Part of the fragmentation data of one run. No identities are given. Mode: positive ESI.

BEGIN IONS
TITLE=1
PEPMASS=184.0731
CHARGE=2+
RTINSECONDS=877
54.2067 21
60.0816 90
65.8885 14
71.0738 94
72.5308 14
78.0408 25
78.0453 30
78.0524 38
78.0580 51
78.0647 54
78.0746 52
78.0802 55
78.0849 19
78.0897 40
86.0971 445
93.8091 25
98.9847 175
100.7629 15
107.3698 14
108.3347 20
108.3435 20
108.3531 25
115.8823 14
121.9290 18
121.9378 23
121.9522 46
121.9632 39
121.9762 100
121.9951 48
122.0056 32
122.0243 18
125.0000 310
126.3767 19
179.0772 20
179.0942 17
184.0735 999
END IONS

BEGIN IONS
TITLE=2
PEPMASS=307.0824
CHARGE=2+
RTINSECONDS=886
56.0502 79
76.0222 124
76.0399 144
78.0464 92
78.0576 260
78.0699 210
78.0789 252
78.0928 57
83.4021 55
84.0450 999
85.0402 128
108.0482 66
121.9385 84
121.9605 234
121.9845 308
122.0020 237
122.0127 72
126.0317 114
130.0501 964
131.0450 66
139.0323 57
142.0504 74
177.0327 255
178.6092 55
179.0484 113
209.0048 70
211.0198 68
212.2202 158
218.2002 57
231.0433 300
233.0588 55
235.0207 101
243.0435 116
257.0763 102
275.5678 91
298.5717 86
END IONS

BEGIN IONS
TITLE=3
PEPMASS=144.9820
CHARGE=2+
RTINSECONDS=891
62.9299 472
78.0419 38
78.0495 34
78.0541 142
78.0612 62
78.0663 154
78.0767 125
78.0860 34
78.0906 46
108.5652 33
108.5731 44
121.9313 40
121.9463 50
121.9550 132
121.9666 999
121.9786 204
121.9975 131
122.0170 32
122.0262 36
144.9822 68
END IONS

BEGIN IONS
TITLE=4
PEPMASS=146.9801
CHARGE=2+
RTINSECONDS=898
59.6100 54
60.1954 57
62.2351 59
63.5459 56
64.9280 545
72.3699 66
77.9978 66
78.0421 130
78.0504 155
78.0561 294
78.0649 358
78.0718 136
78.0766 370
78.0877 192
93.8040 73
100.7674 73
108.6073 67
110.2727 67
121.9321 96
121.9484 119
121.9593 275
121.9677 92
121.9766 488
121.9901 123
121.9990 333
122.0132 139
122.0217 125
122.7642 60
123.9646 999
126.6528 66
126.6642 88
126.6809 72
146.9809 109
END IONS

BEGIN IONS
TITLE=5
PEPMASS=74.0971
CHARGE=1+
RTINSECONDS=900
51.8094 20
55.8332 21
74.0972 999
END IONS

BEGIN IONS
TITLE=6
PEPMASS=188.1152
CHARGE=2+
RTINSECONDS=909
78.0212 237
78.0315 258
78.0418 327
78.0463 257
78.0512 334
78.0569 834
78.0665 999
78.0739 398
78.0793 991
78.0867 298
78.0913 368
84.0454 630
100.5923 335
102.0556 654
117.1029 380
121.9347 354
121.9532 955
121.9635 365
121.9724 571
121.9838 756
121.9969 724
122.0079 348
122.0209 350
126.4514 248
126.4630 272
126.4777 249
133.5974 796
156.1079 305
165.1133 592
169.0971 236
183.1496 530
215.0744 375
228.1714 297
246.1818 215
301.5181 235
351.3224 217
END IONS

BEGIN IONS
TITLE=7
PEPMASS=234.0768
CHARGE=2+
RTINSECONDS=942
56.9485 48
60.5428 48
67.3678 54
78.0462 120
78.0581 267
78.0647 89
78.0701 269
78.0796 317
78.0842 100
78.0931 64
81.9647 51
87.3188 67
93.6593 70
95.2662 51
108.0347 78
108.0537 52
112.0745 191
121.9548 148
121.9653 90
121.9777 359
121.9896 223
122.0069 211
122.0160 72
126.0318 73
136.7335 60
144.9931 999
148.4290 60
213.6505 95
234.0773 942
END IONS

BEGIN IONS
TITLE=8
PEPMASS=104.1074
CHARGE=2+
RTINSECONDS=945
58.0658 59
59.0737 22
60.0816 429
78.0435 23
78.0491 15
78.0541 54
78.0655 49
78.0735 37
78.0788 45
78.0826 15
78.0866 25
93.7758 14
93.8077 18
104.1075 999
108.1721 15
108.1929 15
121.9329 17
121.9537 53
121.9635 20
121.9746 62
121.9910 41
122.0016 52
122.0169 20
END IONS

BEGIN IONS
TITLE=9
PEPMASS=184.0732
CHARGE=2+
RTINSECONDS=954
53.1447 43
54.2187 40
60.0819 109
71.0737 53
72.5157 41
78.0096 36
78.0319 51
78.0426 105
78.0527 167
78.0581 94
78.0634 67
78.0686 126
78.0760 184
78.0817 56
78.0888 83
86.0970 454
93.8966 39
98.9847 204
108.2987 54
108.3239 54
108.3367 34
121.9303 62
121.9497 49
121.9607 144
121.9790 286
121.9952 84
122.0064 148
122.0209 76
125.0001 281
126.3454 57
126.3583 50
184.0734 999
197.4807 37
END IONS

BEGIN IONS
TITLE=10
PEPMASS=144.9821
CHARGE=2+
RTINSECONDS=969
62.9299 510
78.0343 36
78.0433 32
78.0565 138
78.0648 35
78.0700 64
78.0744 88
78.0812 70
78.0854 51
78.0915 52
108.3921 44
121.9343 44
121.9458 32
121.9668 999
121.9869 68
121.9976 83
122.0082 54
122.0168 33
126.4290 34
144.9826 55
END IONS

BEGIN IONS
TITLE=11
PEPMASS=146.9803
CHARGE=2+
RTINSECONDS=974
52.3494 50
54.2205 58
64.2503 57
64.9281 527
78.0256 44
78.0320 50
78.0428 53
78.0473 65
78.0566 307
78.0607 98
78.0654 180
78.0706 112
78.0769 230
78.0890 102
87.3176 57
90.7702 66
93.8048 57
108.1780 66
121.9340 106
121.9619 198
121.9794 381
121.9890 110
122.0037 315
122.0246 110
123.9646 999
126.1681 73
126.1791 88
151.5588 50
END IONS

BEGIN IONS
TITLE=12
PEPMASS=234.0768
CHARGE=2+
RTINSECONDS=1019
78.0409 54
78.0524 114
78.0641 112
78.0731 82
78.0786 90
78.0825 34
78.0874 48
112.0738 200
121.9303 50
121.9526 123
121.9765 180
121.9929 83
122.0036 77
122.0111 35
122.0206 40
126.1147 38
144.9931 999
213.6398 53
234.0770 766
END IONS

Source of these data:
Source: Mus musculus
Instrument: Thermo Q Exactive HF hybrid Orbitrap
Study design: Mouse pancreatic cancer cells were treated with the glutamine antagonist DON, its pro-drug DRP-104, or vehicle to study effects on cellular metabolism. The design compares treated and vehicle cells by untargeted HILIC LC-MS metabolomics.
Sample: treatment: vehicle (control); material: cultured cells; chromatography: HILIC; SeQuant ZIC- pHILIC (150 x 2.1mm, 5um); vehicle: Vehicle
Study: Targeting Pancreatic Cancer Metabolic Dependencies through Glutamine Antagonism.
